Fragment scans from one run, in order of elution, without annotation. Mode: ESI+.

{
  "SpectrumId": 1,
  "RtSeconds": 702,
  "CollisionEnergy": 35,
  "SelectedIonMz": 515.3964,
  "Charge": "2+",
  "peakList": [[350.2592, 999], [350.7609, 307], [231.1438, 171], [112.0286, 98], [313.2062, 96], [387.2433, 91], [295.1955, 81], [223.0497, 71], [131.0021, 58], [71.0859, 34]]
}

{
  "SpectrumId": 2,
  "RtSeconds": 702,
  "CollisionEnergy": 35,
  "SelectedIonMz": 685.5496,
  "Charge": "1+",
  "peakList": [[354.2710, 999], [353.2675, 723], [355.2736, 531]]
}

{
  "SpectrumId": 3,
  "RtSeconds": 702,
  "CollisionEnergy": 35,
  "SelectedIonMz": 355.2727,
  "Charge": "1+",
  "peakList": [[355.2735, 999], [103.1272, 6], [258.1153, 5]]
}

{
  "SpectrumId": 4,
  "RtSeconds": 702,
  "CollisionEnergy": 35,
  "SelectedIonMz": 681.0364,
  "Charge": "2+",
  "peakList": [[350.2592, 999], [350.7609, 537], [231.1438, 159], [515.8998, 115], [515.3984, 105], [112.0286, 90], [387.2433, 86], [351.2622, 82], [313.2062, 81], [295.1955, 72], [223.0497, 71], [131.0021, 46], [231.6455, 41], [71.0859, 31]]
}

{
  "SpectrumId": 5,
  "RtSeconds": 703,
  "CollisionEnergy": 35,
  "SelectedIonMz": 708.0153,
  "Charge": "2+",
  "peakList": [[542.8789, 999], [475.2150, 794], [457.2043, 489], [543.3806, 458], [510.2522, 175], [377.7398, 139], [476.2183, 105], [575.5055, 104], [787.4827, 103], [711.4298, 97], [447.1835, 94], [429.1730, 88], [210.9685, 60], [458.2072, 57]]
}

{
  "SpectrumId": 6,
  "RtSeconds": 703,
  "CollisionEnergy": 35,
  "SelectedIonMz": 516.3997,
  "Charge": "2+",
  "peakList": [[350.7607, 999], [350.2590, 790], [351.2619, 410], [231.1437, 212], [112.0285, 171], [313.2060, 153], [231.6453, 132], [387.2432, 131], [223.0497, 118], [295.1954, 113], [131.0020, 112], [71.0859, 69], [388.2465, 65], [314.2094, 55]]
}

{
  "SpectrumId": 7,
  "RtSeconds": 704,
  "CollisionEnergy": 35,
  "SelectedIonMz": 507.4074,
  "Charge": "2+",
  "peakList": [[342.2703, 999], [371.2656, 603], [342.7716, 437], [207.0720, 159], [223.1549, 140], [372.2682, 126], [71.0859, 77], [104.0398, 72], [313.2747, 70], [95.0860, 60], [85.1016, 55], [315.2391, 53], [333.2493, 45], [81.0703, 44]]
}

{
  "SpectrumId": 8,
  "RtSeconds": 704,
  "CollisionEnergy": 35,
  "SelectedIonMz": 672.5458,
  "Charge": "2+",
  "peakList": [[342.2702, 999], [371.2654, 461], [342.7715, 328], [223.1549, 158], [207.0721, 109], [372.2680, 81], [507.4087, 75], [95.0859, 53], [313.2743, 52], [71.0859, 49], [104.0397, 41], [85.1015, 40], [81.0703, 32], [507.9097, 30]]
}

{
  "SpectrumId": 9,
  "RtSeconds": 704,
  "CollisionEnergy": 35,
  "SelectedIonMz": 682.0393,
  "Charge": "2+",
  "peakList": [[350.7606, 999], [351.2619, 686], [350.2589, 597], [351.7628, 186], [516.4010, 156], [231.1438, 155], [352.2551, 125], [231.6452, 103], [112.0285, 98], [223.0496, 93], [313.2060, 92], [387.2429, 87], [515.9001, 85], [516.9027, 78]]
}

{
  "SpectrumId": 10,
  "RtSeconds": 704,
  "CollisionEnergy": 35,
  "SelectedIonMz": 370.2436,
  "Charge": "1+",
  "peakList": [[285.0105, 999], [91.0576, 774], [57.0701, 565], [182.0066, 501], [73.0471, 439], [71.0856, 356], [96.1053, 329], [360.9176, 299], [93.8996, 293], [221.1600, 282]]
}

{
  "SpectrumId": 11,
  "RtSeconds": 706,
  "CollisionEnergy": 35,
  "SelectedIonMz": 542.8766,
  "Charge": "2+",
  "peakList": [[475.2149, 999], [457.2040, 575], [377.7395, 247], [711.4298, 243], [542.8787, 208], [510.2527, 165], [476.2187, 148], [575.5062, 139], [447.1836, 128], [787.4830, 127], [429.1733, 127], [210.9685, 122], [192.9579, 106], [458.2072, 92]]
}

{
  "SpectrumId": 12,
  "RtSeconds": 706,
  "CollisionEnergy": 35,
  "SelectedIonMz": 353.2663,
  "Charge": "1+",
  "peakList": [[353.2675, 999]]
}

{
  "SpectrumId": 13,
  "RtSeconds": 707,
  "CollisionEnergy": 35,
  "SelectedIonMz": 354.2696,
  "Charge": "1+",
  "peakList": [[354.2709, 999], [353.2673, 130], [353.2910, 7]]
}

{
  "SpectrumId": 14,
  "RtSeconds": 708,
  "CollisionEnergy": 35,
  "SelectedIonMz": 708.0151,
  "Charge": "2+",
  "peakList": [[542.8790, 999], [475.2150, 774], [543.3782, 508], [457.2043, 449], [575.5043, 175], [476.2178, 165], [566.5240, 152], [510.2527, 145], [314.2775, 128], [711.4316, 125], [535.4747, 123], [377.7369, 117], [787.4754, 102], [638.1396, 88]]
}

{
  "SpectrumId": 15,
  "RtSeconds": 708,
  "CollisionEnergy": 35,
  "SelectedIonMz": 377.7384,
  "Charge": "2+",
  "peakList": [[475.2150, 999], [457.2042, 559], [136.9316, 287], [210.9685, 221], [154.9422, 211], [476.2184, 208], [192.9580, 154], [321.2112, 125], [458.2077, 117], [172.9528, 94], [447.1836, 88], [429.1729, 82], [197.9845, 79], [228.9791, 74]]
}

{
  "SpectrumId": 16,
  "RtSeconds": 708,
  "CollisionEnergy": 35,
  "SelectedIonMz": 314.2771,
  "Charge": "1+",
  "peakList": [[314.2782, 999], [57.0701, 956], [71.0858, 441], [57.0336, 286], [246.1669, 280], [147.0956, 267], [222.1504, 260], [251.2036, 252], [74.0437, 248]]
}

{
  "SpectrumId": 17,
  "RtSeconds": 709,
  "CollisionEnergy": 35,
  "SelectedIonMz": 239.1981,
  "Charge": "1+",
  "peakList": [[239.1987, 999], [57.0701, 131], [81.0703, 91], [95.0859, 89], [112.8620, 79], [84.9601, 76], [59.0912, 74], [89.9162, 72], [63.9698, 70], [123.0796, 70], [55.8964, 67], [69.0360, 65]]
}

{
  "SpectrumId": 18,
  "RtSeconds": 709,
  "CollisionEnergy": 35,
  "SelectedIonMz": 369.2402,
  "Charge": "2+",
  "peakList": [[182.0064, 999], [695.4534, 916], [459.2369, 674], [431.2062, 542], [156.9749, 540], [194.9910, 538], [238.0330, 522], [57.0700, 447], [220.0227, 444], [71.0859, 411], [200.0175, 386], [81.0702, 358], [323.2433, 343], [306.2806, 304]]
}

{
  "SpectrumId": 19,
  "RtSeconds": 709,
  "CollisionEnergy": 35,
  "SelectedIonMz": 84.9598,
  "peakList": [[56.9651, 999], [67.4655, 745], [57.3437, 683], [74.5209, 672]]
}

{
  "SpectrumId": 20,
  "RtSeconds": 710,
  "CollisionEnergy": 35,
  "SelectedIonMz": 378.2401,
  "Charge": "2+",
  "peakList": [[475.2149, 999], [457.2043, 613], [136.9316, 360], [154.9422, 283], [210.9686, 283], [476.2182, 253], [192.9579, 166], [458.2075, 142], [321.2112, 135], [477.2290, 119], [447.1832, 110], [429.1732, 100], [172.9529, 98], [228.9792, 95]]
}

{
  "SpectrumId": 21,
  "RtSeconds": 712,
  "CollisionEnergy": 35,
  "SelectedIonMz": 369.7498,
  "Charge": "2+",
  "peakList": [[182.0069, 999], [156.9750, 780], [695.4524, 654], [459.2379, 448], [238.0336, 407], [696.4556, 407], [71.0858, 401], [431.2058, 377], [220.0229, 335], [194.9908, 289], [460.2405, 273], [69.0700, 242], [57.0702, 235], [213.0020, 229]]
}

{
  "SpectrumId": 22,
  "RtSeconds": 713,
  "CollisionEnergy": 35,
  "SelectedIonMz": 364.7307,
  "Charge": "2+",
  "peakList": [[449.1991, 999], [136.9316, 654], [154.9421, 538], [685.4142, 387], [210.9686, 338], [431.1878, 313], [192.9585, 244], [450.2020, 226], [447.1828, 217], [172.9524, 207], [429.1729, 165], [686.4176, 146], [151.0970, 125], [293.1800, 120]]
}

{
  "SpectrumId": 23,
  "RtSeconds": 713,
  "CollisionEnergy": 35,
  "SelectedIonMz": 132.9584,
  "peakList": [[86.9931, 999], [105.0037, 957], [68.9825, 579], [119.0194, 538], [73.0652, 184], [101.0086, 168], [91.0242, 54], [123.0142, 52], [73.0133, 46], [76.0859, 43], [88.0219, 38], [105.0399, 33]]
}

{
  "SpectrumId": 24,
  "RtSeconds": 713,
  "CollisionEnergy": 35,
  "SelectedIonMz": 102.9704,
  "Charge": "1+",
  "peakList": [[74.0602, 999], [75.6807, 718], [69.6763, 631], [77.9696, 617], [50.1137, 615], [57.6960, 612], [67.3136, 605], [62.1528, 551]]
}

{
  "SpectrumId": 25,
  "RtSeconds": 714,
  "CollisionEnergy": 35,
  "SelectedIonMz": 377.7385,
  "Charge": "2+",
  "peakList": [[475.2150, 999], [457.2043, 559], [136.9316, 266], [210.9686, 239], [476.2183, 229], [154.9422, 202], [192.9579, 154], [321.2113, 134], [458.2074, 124], [429.1729, 81], [172.9529, 80], [447.1838, 79], [228.9793, 79], [197.9844, 73]]
}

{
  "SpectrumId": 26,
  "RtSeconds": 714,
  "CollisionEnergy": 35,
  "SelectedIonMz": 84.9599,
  "peakList": [[56.9650, 999], [59.5451, 366], [54.6499, 350], [78.2237, 334]]
}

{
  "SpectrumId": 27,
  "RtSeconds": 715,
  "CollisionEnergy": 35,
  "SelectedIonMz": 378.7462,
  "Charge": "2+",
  "peakList": [[475.2151, 999], [476.2183, 911], [136.9316, 646], [457.2039, 581], [210.9686, 552], [154.9422, 548], [458.2075, 514], [477.2292, 426], [192.9581, 329], [172.9528, 258], [459.2164, 151], [713.4460, 145], [321.2116, 141], [228.9796, 140]]
}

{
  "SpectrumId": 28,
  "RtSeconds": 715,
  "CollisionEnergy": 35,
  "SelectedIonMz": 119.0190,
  "peakList": [[96.4092, 999], [68.6549, 969], [69.1553, 892], [51.6608, 882], [70.3972, 870], [92.6427, 832], [51.8698, 766]]
}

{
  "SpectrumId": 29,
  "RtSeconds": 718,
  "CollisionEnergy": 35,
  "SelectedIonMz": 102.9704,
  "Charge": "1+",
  "peakList": [[74.0600, 999], [80.2590, 967], [84.1613, 890], [52.5122, 858], [62.4647, 848], [57.1183, 845], [64.0128, 799]]
}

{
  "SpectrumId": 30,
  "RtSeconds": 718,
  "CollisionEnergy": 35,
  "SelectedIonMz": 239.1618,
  "peakList": [[239.1628, 999], [84.9600, 214], [87.8984, 129]]
}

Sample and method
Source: Vibrio cholerae
Mass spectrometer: Thermo Fusion Orbitrap
Study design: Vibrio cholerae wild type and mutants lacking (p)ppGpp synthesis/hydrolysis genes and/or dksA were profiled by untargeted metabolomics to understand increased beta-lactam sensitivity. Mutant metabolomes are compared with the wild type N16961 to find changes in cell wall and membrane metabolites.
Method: rp pos
Strain: N16961 background
Material: bacterial cells
Run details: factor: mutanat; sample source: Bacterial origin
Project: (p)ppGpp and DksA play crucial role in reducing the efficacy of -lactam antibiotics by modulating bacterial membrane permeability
